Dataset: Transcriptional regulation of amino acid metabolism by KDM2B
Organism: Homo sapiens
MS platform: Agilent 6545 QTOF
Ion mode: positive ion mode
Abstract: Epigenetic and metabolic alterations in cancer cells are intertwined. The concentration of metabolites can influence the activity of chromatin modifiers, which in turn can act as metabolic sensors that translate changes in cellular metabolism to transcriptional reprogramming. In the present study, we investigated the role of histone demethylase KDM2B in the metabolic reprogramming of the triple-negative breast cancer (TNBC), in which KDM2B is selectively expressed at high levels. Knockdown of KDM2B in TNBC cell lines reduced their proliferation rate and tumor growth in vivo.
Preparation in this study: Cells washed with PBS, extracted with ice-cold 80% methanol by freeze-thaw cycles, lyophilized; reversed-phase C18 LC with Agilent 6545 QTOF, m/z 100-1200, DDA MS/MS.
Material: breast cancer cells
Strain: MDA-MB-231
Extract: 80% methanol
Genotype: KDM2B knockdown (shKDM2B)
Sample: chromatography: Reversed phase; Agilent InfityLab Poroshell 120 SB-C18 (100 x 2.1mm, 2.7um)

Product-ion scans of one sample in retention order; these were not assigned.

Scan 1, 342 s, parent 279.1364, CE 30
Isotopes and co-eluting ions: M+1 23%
[74.0246] 8; [75.0271] 6; [86.0970] 32; [130.0494] 11; [149.0230] 32; [166.0526] 100; [180.1015] 7; [215.1383] 33; [223.0762] 6; [279.1367] 10

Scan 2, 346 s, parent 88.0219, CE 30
[56.0503] 4; [69.0708] 6; [70.0657] 100; [72.9987] 8

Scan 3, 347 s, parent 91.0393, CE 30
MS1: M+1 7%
[55.0854] 7; [59.0309] 20; [68.8963] 7; [70.0657] 10; [72.0818] 100; [72.9379] 9; [77.0410] 12

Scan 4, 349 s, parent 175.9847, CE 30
[88.0222] 100; [114.9559] 23; [115.9645] 17; [116.9716] 11; [117.9800] 21; [130.0326] 89; [131.0359] 6; [132.9672] 9; [161.0089] 8; [161.9691] 6

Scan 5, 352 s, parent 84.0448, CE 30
[55.0552] 3; [56.0503] 21; [56.9660] 1; [71.9525] 1; [84.0447] 100

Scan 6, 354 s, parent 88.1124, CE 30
[56.0503] 4; [70.0657] 100; [72.0452] 4; [72.9987] 7

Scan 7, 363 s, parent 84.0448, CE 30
[55.0552] 4; [56.0503] 20; [56.9656] 1; [71.9525] 1; [84.0447] 100

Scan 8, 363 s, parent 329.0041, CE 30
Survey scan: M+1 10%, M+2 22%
[57.0705] 5; [61.0112] 4; [71.0863] 5; [75.0271] 13; [91.0576] 7; [93.0377] 9; [98.9845] 100; [117.0738] 4; [174.9933] 7; [176.9904] 4

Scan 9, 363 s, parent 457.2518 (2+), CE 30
[72.0818] 16; [86.0970] 100; [102.0553] 16; [129.1025] 22; [183.1121] 47; [201.1225] 59; [226.1181] 31; [298.1407] 18; [315.1638] 71; [572.3012] 14

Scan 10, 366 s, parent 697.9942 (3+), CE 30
[151.6649] 48; [157.0964] 99; [166.0060] 48; [182.8069] 53; [242.1517] 57; [266.1227] 74; [303.3743] 57; [663.3580] 77; [762.4210] 100

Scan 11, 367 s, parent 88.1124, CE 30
[56.0503] 4; [70.0657] 100; [72.0450] 4; [72.9988] 10

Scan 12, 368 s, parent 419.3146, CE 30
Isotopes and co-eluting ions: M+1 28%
[57.0710] 42; [71.0864] 100; [85.1018] 48; [149.0232] 85; [150.0273] 5; [167.0352] 5

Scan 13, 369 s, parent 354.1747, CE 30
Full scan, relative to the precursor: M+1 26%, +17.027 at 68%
[114.0550] 7; [142.0501] 3; [160.0601] 100; [161.0638] 3

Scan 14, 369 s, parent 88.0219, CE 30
[56.0502] 5; [69.0706] 4; [70.0657] 100; [72.9987] 7

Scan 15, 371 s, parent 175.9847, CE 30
[88.0222] 100; [114.9571] 23; [115.9643] 14; [116.9718] 10; [117.9800] 21; [130.0327] 85; [131.0363] 6; [132.9672] 10; [161.0091] 8; [161.9690] 8

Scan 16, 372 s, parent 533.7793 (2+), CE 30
[74.0608] 13; [84.0813] 43; [87.0559] 22; [136.0762] 100; [165.0546] 26; [182.0824] 28; [216.0994] 16; [276.1913] 12; [315.1692] 22; [443.2604] 12

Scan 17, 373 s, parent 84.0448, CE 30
[55.0552] 10; [56.0503] 21; [56.9656] 1; [71.9525] 1; [84.0447] 100

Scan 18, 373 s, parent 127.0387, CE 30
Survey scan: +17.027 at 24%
[55.0552] 3; [68.0499] 3; [71.0499] 4; [81.0707] 6; [83.0862] 6; [84.0813] 3; [85.0519] 7; [109.0291] 10; [113.0192] 5; [127.0392] 100

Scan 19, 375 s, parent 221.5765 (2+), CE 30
[84.0454] 21; [102.0553] 7; [120.0450] 9; [130.0494] 32; [148.0512] 100; [148.5515] 19; [161.0968] 9; [295.0931] 48; [296.0958] 7; [313.1044] 7

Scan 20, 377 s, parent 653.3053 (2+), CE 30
[102.0552] 25; [148.0596] 32; [245.0769] 32; [263.0892] 59; [686.3728] 39; [815.4099] 43; [916.4642] 41; [944.4572] 100; [945.4474] 33; [1015.5429] 33

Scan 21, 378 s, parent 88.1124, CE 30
[56.0502] 3; [68.0504] 3; [70.0657] 100; [71.0692] 3; [72.0452] 4; [72.9987] 10

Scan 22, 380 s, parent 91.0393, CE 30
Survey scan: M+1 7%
[59.0309] 19; [70.0657] 7; [72.0818] 100; [73.0461] 12; [77.0410] 14

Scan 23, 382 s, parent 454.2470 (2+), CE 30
[69.0708] 6; [86.0971] 100; [129.1024] 27; [136.0760] 45; [204.1347] 15; [244.0931] 14; [249.1587] 19; [315.1316] 21; [478.1962] 6; [631.3340] 7

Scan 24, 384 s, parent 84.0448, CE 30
[55.0552] 4; [56.0503] 19; [56.9656] 1; [67.0995] 1; [71.9525] 1; [84.0447] 100

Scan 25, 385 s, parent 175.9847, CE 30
[74.9384] 5; [88.0222] 100; [114.9571] 27; [115.9643] 15; [116.9717] 12; [117.9800] 23; [130.0326] 81; [132.9672] 10; [161.0087] 6; [161.9690] 7

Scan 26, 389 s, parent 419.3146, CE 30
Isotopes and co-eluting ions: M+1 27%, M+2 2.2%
[57.0710] 45; [71.0864] 100; [85.1018] 54; [149.0232] 86; [150.0273] 4; [167.0331] 3

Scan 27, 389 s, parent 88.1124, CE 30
[56.0504] 5; [70.0657] 100; [72.0452] 4; [72.9988] 9

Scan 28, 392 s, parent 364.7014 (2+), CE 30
[70.0658] 47; [116.0710] 100; [120.0813] 13; [240.6529] 15; [284.1691] 17; [316.1747] 12; [541.3517] 22; [613.3427] 42; [614.3351] 12; [631.3502] 14

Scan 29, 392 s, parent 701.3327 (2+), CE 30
[133.0604] 100; [186.0879] 30; [232.1310] 29; [585.2953] 81; [698.3752] 31; [813.4143] 64; [985.4598] 44; [1142.5302] 33; [1170.5048] 59; [1171.5310] 29

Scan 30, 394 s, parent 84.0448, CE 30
[55.0552] 4; [56.0503] 20; [56.9656] 1; [71.9525] 1; [84.0447] 100

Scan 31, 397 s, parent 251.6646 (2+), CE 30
[69.0707] 5; [84.0813] 22; [86.0970] 100; [98.9845] 16; [129.1023] 63; [148.0599] 7; [242.1871] 9; [261.1456] 7; [389.2360] 18; [390.2431] 6

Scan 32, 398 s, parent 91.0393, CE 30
[59.0309] 15; [72.0818] 100; [73.0461] 11; [77.0410] 15

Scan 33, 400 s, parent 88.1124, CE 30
[56.0504] 5; [69.0707] 3; [70.0657] 100; [72.0451] 5; [72.9989] 10

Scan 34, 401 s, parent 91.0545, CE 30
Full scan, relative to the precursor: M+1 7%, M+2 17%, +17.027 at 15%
[59.0309] 10; [65.0395] 12; [70.0662] 4; [72.0813] 48; [73.0461] 10; [77.0410] 5; [91.0544] 100

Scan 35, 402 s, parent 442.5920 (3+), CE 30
[157.1338] 12; [175.1181] 44; [442.5983] 100; [562.8118] 14; [563.3187] 11; [576.3348] 17; [576.8337] 18; [598.3381] 61; [598.8373] 31; [1021.5423] 10

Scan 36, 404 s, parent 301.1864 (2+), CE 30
[57.0709] 31; [71.0863] 26; [75.0271] 13; [85.1018] 17; [86.0970] 100; [89.0605] 18; [117.0738] 17; [157.1338] 15; [375.1970] 25; [488.2816] 55

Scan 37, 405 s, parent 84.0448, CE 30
[55.0552] 4; [56.0503] 20; [71.9531] 1; [84.0447] 100

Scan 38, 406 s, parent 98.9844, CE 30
[53.0394] 1; [55.0552] 1; [58.0295] 1; [70.0657] 1; [71.0499] 3; [72.0452] 1; [81.0700] 1; [82.0297] 1; [83.0862] 1; [98.9845] 100

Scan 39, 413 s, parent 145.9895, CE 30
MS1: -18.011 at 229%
[53.2861] 40; [60.5523] 37; [71.3937] 100; [87.1191] 41; [99.9205] 42; [105.6635] 37

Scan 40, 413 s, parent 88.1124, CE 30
[56.0504] 5; [69.0707] 3; [70.0657] 100; [72.0452] 3; [72.9988] 10

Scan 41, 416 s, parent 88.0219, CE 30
[56.0502] 5; [69.0708] 6; [70.0657] 100; [72.9988] 10

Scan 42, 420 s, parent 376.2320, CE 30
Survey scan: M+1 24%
[88.0763] 76; [149.8758] 82; [169.0871] 100; [278.9677] 86

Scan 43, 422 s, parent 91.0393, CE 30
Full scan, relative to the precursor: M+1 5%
[59.0309] 26; [60.0509] 7; [65.0395] 7; [72.0818] 100; [73.0461] 19; [77.0410] 15

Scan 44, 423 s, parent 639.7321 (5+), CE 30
[235.1180] 40; [400.1447] 62; [531.3113] 37; [599.2802] 30; [600.3251] 35; [618.3403] 78; [703.4260] 45; [731.4121] 100; [732.4274] 32; [942.4681] 37

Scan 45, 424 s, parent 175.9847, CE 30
[88.0222] 100; [114.9571] 29; [115.9642] 17; [116.9717] 13; [117.9800] 22; [130.0326] 90; [131.0362] 6; [132.9672] 13; [161.0090] 7; [161.9689] 8

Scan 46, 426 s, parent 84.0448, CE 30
[55.0553] 3; [56.0503] 19; [56.9656] 1; [71.9525] 1; [84.0447] 100

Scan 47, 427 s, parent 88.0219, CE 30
[56.0506] 4; [69.0707] 7; [70.0662] 100; [72.9988] 9

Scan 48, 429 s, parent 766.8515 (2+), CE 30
[133.0615] 89; [186.0878] 36; [232.1310] 53; [686.2986] 36; [716.3441] 100; [914.3806] 44; [944.4473] 50; [1116.5013] 47; [1273.5455] 40; [1301.5435] 52

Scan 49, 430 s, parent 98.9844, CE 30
[55.0552] 1; [70.0657] 1; [71.0499] 2; [81.0707] 1; [83.0862] 1; [98.9845] 100

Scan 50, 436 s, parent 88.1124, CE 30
[56.0503] 5; [70.0657] 100; [72.0454] 4; [72.9988] 11

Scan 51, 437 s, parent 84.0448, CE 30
[55.0552] 6; [56.0503] 23; [56.9656] 1; [71.9525] 1; [84.0447] 100

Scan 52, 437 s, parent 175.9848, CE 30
[84.9605] 5; [88.0222] 100; [114.9571] 27; [115.9642] 16; [116.9716] 11; [117.9800] 23; [130.0325] 86; [132.9672] 10; [161.0089] 6; [161.9688] 7

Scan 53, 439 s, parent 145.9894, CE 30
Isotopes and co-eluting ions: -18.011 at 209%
[71.3948] 100; [82.3314] 54; [122.2006] 56

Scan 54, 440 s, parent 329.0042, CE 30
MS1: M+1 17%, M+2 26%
[57.0709] 6; [61.0112] 4; [71.0863] 5; [75.0265] 11; [91.0585] 6; [93.0377] 7; [98.9845] 100; [117.0546] 3; [174.9930] 6; [176.9904] 3

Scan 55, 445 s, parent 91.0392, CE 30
[59.0308] 39; [70.0657] 10; [72.0817] 100; [73.0461] 17; [74.9951] 7; [77.0410] 16; [84.0747] 7

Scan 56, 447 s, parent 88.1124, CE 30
[56.0503] 5; [70.0657] 100; [72.0452] 4; [72.9988] 8

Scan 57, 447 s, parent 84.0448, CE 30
[55.0552] 5; [56.0503] 21; [56.9656] 1; [71.9525] 1; [84.0447] 100

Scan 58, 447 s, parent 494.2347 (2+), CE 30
[70.0991] 20; [72.0817] 35; [101.0719] 8; [120.0812] 100; [121.0847] 11; [219.1503] 53; [659.3255] 9; [660.3061] 16; [677.3328] 11; [741.3252] 13

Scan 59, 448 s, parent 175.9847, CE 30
[88.0222] 100; [114.9560] 25; [115.9645] 14; [116.9719] 11; [117.9802] 21; [130.0327] 85; [131.0363] 5; [132.9671] 9; [161.0093] 6; [161.9692] 7

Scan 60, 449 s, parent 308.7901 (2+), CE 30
[58.0660] 77; [140.1440] 100; [141.1471] 8; [236.8788] 16; [252.1926] 6; [252.7291] 5; [254.8894] 12; [365.3149] 29; [366.3165] 5; [477.4324] 16

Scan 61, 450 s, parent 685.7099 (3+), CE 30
[199.1809] 24; [230.0784] 21; [570.8495] 32; [676.3973] 20; [797.4468] 33; [847.4612] 21; [854.5010] 19; [911.9963] 100; [912.4959] 99; [912.9860] 72

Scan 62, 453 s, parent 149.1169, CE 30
[55.9354] 38; [71.9299] 20; [84.9603] 100; [89.9407] 15; [105.9352] 93; [111.0233] 32; [121.0645] 20; [123.9462] 30; [125.0025] 27

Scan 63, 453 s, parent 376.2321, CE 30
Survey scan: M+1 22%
[51.9455] 25; [54.9658] 25; [68.9826] 28; [70.0662] 40; [88.0763] 38; [157.0852] 42; [169.0850] 100; [243.0874] 63

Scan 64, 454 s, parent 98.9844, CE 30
[53.0394] 1; [55.0552] 1; [58.0295] 1; [69.0342] 1; [70.0657] 1; [71.0499] 2; [81.0707] 1; [83.0862] 1; [98.9845] 100

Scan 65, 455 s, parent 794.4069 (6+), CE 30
[585.2498] 31; [722.8758] 100; [723.3715] 72; [723.8737] 30; [773.6392] 33; [777.9062] 34; [778.1514] 30; [789.3645] 34; [827.9305] 42; [1170.6185] 32

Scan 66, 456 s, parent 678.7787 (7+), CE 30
[585.2490] 60; [586.2502] 25; [649.8427] 25; [656.3647] 36; [685.3444] 34; [714.3633] 31; [722.8734] 100; [723.3708] 64; [723.8738] 39; [916.3765] 33

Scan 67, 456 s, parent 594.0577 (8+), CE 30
[585.2553] 100; [628.3625] 49; [631.6320] 46; [632.5212] 41; [722.8774] 78; [723.3754] 76; [770.3287] 44; [869.4537] 51; [959.5178] 47; [1576.6656] 51

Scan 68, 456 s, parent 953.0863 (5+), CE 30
[403.2294] 26; [722.8738] 37; [723.3721] 27; [789.3651] 27; [1106.5881] 29; [1106.8904] 27; [1369.7144] 30; [1444.7239] 100; [1445.7172] 62; [1446.7651] 29

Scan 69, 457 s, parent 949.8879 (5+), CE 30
[722.8725] 38; [789.3696] 33; [826.4283] 36; [1003.5139] 34; [1031.5192] 38; [1094.5725] 33; [1101.5782] 42; [1170.6152] 35; [1444.7256] 100; [1445.7139] 75

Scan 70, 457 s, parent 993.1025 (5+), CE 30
[355.1602] 64; [831.4050] 77; [1005.4410] 69; [1031.8672] 67; [1101.9158] 73; [1102.2379] 63; [1148.5974] 73; [1148.8558] 63; [1660.8479] 78; [1661.7921] 100

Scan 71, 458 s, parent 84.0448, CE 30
[55.0552] 5; [56.0503] 20; [71.9525] 1; [84.0447] 100

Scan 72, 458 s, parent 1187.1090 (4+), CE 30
[1101.5763] 45; [1101.9203] 35; [1360.7115] 36; [1444.7233] 100; [1445.7136] 75; [1458.7324] 40; [1459.1023] 84; [1459.7898] 38; [1465.7856] 51; [1466.2897] 34

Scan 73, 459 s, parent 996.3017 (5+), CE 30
[830.9299] 59; [831.4072] 57; [993.5186] 69; [1005.4460] 69; [1037.2031] 59; [1106.9036] 83; [1107.2529] 56; [1152.5952] 100; [1660.8284] 99; [1661.7867] 73

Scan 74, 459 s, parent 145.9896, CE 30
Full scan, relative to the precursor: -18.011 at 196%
[67.0172] 55; [118.9671] 100; [144.0558] 57

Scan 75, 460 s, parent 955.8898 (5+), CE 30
[585.2552] 52; [729.8772] 66; [830.4303] 55; [830.6801] 53; [1107.2528] 52; [1170.6182] 56; [1369.7089] 62; [1444.7256] 57; [1458.7289] 100; [1459.7377] 83

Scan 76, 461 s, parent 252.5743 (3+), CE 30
[57.0709] 14; [58.0660] 100; [69.5276] 10; [71.0864] 12; [140.1441] 47; [197.1179] 10; [308.7944] 14; [309.2913] 8; [365.3151] 18; [477.4425] 15

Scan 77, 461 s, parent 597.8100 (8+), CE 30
[339.1122] 71; [585.2553] 87; [606.3266] 100; [638.5233] 84; [729.8773] 98; [763.9205] 64; [785.4104] 78; [2026.6279] 82; [2691.7405] 85; [3259.3157] 95

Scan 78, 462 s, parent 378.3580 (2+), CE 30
[58.0660] 86; [140.1441] 100; [141.1471] 7; [365.3145] 7; [378.3555] 17; [504.4522] 29; [505.4485] 7; [616.5693] 37; [617.5699] 13; [642.5861] 7

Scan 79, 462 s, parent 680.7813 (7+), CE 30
[417.2467] 29; [442.2353] 35; [585.2518] 83; [656.3647] 39; [716.2867] 31; [721.3682] 48; [729.8732] 100; [730.3837] 75; [901.7929] 35; [916.3765] 38

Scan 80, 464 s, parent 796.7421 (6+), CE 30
[721.3682] 47; [729.8726] 100; [730.3813] 77; [730.8882] 38; [777.9073] 47; [803.3959] 55; [834.9427] 47; [906.7964] 41; [907.4702] 38; [1042.5143] 41

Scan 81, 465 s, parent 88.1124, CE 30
[56.0503] 4; [69.0707] 3; [70.0662] 100; [72.0452] 4; [72.9988] 9

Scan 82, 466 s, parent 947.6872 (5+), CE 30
[787.8978] 46; [788.4006] 37; [905.4216] 43; [1095.3275] 33; [1095.5682] 87; [1095.8091] 100; [1096.0844] 88; [1096.3253] 61; [1096.5663] 35; [1574.8253] 43

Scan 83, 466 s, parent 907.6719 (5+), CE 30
[679.8608] 43; [689.3583] 42; [903.4999] 48; [904.4698] 55; [1032.5254] 56; [1045.5536] 46; [1045.8102] 42; [1046.0668] 46; [1358.7209] 100; [1359.7125] 58

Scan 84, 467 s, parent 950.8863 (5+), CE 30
[787.8974] 100; [788.4012] 68; [905.4504] 91; [938.5007] 74; [1099.5693] 97; [1099.8115] 99; [1100.0537] 89; [1100.3306] 66; [1574.8293] 82; [1575.7791] 68

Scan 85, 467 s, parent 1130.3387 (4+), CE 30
[1358.7188] 91; [1359.7174] 68; [1360.7183] 28; [1382.7332] 23; [1388.0641] 32; [1388.4075] 78; [1388.7511] 100; [1389.0457] 78; [1389.3894] 45; [1389.7333] 30

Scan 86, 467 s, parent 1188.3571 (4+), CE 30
[1438.7592] 28; [1444.7765] 39; [1445.0890] 30; [1465.7317] 29; [1466.1042] 41; [1466.4238] 36; [1466.7434] 29; [1574.8270] 100; [1575.8323] 74; [1576.7834] 31

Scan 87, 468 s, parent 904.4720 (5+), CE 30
[679.8620] 50; [680.3668] 38; [901.4846] 36; [1032.5295] 69; [1041.5570] 67; [1041.8120] 79; [1042.0673] 62; [1042.2906] 44; [1358.7240] 100; [1359.7158] 60

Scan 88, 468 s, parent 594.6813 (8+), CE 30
[519.2850] 45; [569.2584] 44; [688.8594] 31; [776.3860] 37; [787.8984] 100; [788.4023] 97; [788.9054] 54; [905.4223] 56; [1119.5804] 40; [1248.6108] 41

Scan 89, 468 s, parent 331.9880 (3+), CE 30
[98.9845] 7; [140.1441] 100; [141.1472] 9; [371.8508] 10; [427.9160] 13; [428.4115] 6; [603.5491] 18; [604.5646] 5; [715.6733] 19; [716.6910] 8

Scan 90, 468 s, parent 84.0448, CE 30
[55.0552] 6; [56.0503] 18; [56.9656] 1; [71.9525] 1; [84.0447] 100

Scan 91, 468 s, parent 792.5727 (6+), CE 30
[776.3842] 27; [787.8989] 100; [788.4019] 89; [788.9055] 37; [902.3537] 48; [905.4215] 43; [917.5033] 25; [934.9894] 27; [1119.5488] 26; [1248.6133] 25

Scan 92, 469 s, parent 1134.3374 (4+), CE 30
[1118.5912] 20; [1134.3325] 20; [1358.7166] 100; [1359.7161] 60; [1360.7208] 25; [1372.4049] 22; [1372.7426] 21; [1373.0803] 26; [1393.7228] 41; [1394.4139] 29

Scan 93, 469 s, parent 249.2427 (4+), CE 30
[70.3194] 9; [140.1439] 100; [141.1470] 9; [204.1373] 6; [302.2790] 11; [358.3427] 18; [358.8454] 7; [464.4181] 26; [490.4366] 7; [576.5456] 15

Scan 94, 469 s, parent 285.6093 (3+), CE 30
[140.1440] 100; [141.1471] 10; [165.0912] 15; [251.1286] 11; [269.1375] 8; [302.2798] 10; [358.3430] 8; [464.4174] 32; [465.4254] 10; [576.5472] 15

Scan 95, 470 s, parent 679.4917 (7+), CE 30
[391.1961] 22; [569.2610] 31; [776.3870] 38; [787.8977] 100; [788.4043] 85; [788.9048] 45; [902.3529] 31; [905.4203] 52; [1119.5503] 32; [1248.6169] 27

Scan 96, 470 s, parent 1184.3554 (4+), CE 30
[787.8976] 25; [1460.1064] 35; [1460.4240] 94; [1460.7416] 100; [1461.1123] 71; [1461.4302] 58; [1461.7482] 28; [1574.8258] 82; [1575.8352] 63; [1576.7819] 28

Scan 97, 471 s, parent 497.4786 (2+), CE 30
[140.1440] 100; [141.1470] 7; [441.4180] 10; [497.4776] 9; [603.5502] 9; [715.6732] 7; [742.6909] 22; [743.6857] 9; [854.8137] 31; [855.8136] 14

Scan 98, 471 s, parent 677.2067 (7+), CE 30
[519.2879] 24; [569.2574] 48; [773.3154] 26; [776.3870] 24; [787.8979] 100; [788.4003] 80; [788.9024] 41; [886.3687] 48; [905.4213] 40; [1119.5862] 24

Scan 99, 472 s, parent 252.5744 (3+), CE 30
[57.0709] 12; [58.0660] 100; [71.0864] 6; [98.9845] 5; [140.1437] 54; [197.1172] 5; [308.7916] 16; [365.3127] 21; [366.3138] 5; [477.4413] 16

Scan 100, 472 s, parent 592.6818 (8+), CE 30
[519.2882] 43; [525.9396] 32; [569.2579] 74; [776.3867] 40; [787.8999] 100; [788.4019] 70; [788.9008] 44; [905.4277] 69; [1119.5502] 38; [1120.5812] 29
